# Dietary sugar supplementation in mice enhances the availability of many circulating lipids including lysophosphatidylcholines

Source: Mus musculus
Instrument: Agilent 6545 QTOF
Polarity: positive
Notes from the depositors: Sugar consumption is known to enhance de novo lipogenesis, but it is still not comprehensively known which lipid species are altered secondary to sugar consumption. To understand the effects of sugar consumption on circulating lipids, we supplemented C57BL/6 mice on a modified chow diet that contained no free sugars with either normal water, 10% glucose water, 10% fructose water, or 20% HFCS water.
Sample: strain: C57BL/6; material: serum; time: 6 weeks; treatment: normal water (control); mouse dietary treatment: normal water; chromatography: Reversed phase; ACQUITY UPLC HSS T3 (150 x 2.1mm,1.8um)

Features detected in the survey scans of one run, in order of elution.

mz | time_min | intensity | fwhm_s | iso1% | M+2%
527.9 | 11.21 | 9.8e2 | 7 | - | -
816.6 | 11.21 | 3.1e2 | 4 | - | -
527.4 | 11.21 | 1.8e3 | 7 | 41 | -
638.8 | 11.22 | 9.2e2 | 127 | - | -
362.3 | 11.24 | 3.6e2 | 5 | - | -
723.6 | 11.25 | 6.3e2 | 6 | 46 | -
760.5 | 11.25 | 4.0e2 | 20 | - | -
860.7 | 11.25 | 3.2e2 | 14 | - | -
892.5 | 11.25 | 3.1e2 | 6 | - | -
224.9 | 11.26 | 2.9e2 | 4 | - | -
368.4 | 11.28 | 5.2e2 | 16 | - | -
401.3 | 11.28 | 2.8e2 | 6 | - | -
505.9 | 11.29 | 7.3e2 | 7 | - | -
412.9 | 11.30 | 3.2e2 | 4 | - | -
505.4 | 11.31 | 1.6e3 | 7 | - | -
992.7 | 11.31 | 9.2e2 | 6 | - | -
340.4 | 11.31 | 7.5e2 | 20 | - | -
632.8 | 11.31 | 3.6e2 | 7 | - | -
440.4 | 11.32 | 4.7e2 | 4 | - | -
506.4 | 11.33 | 3.8e2 | 4 | - | -
993.8 | 11.34 | 6.1e2 | 6 | - | -
236.9 | 11.34 | 3.4e2 | 4 | - | -
990.7 | 11.36 | 3.9e2 | 57 | - | -
892.5 | 11.36 | 3.3e2 | 6 | - | -
440.5 | 11.36 | 4.6e2 | 4 | - | -
336.3 | 11.39 | 1.0e3 | 16 | - | -
660.8 | 11.39 | 6.0e2 | 108 | - | -
593.9 | 11.40 | 3.6e2 | 5 | - | -
681.5 | 11.41 | 5.1e2 | 6 | - | -
456.8 | 11.41 | 4.4e2 | 36 | - | -
549.9 | 11.41 | 3.5e2 | 3 | - | -
946.8 | 11.41 | 3.4e2 | 15 | - | -
948.7 | 11.41 | 8.7e2 | 8 | - | -
816.6 | 11.41 | 4.0e2 | 5 | - | -
659.5 | 11.41 | 3.1e2 | 6 | - | -
440.5 | 11.42 | 5.4e2 | 5 | - | -
654.8 | 11.43 | 2.9e2 | 11 | - | -
949.7 | 11.44 | 5.3e2 | 7 | - | -
616.5 | 11.44 | 4.4e2 | 55 | - | -
483.4 | 11.45 | 7.6e2 | 7 | - | -
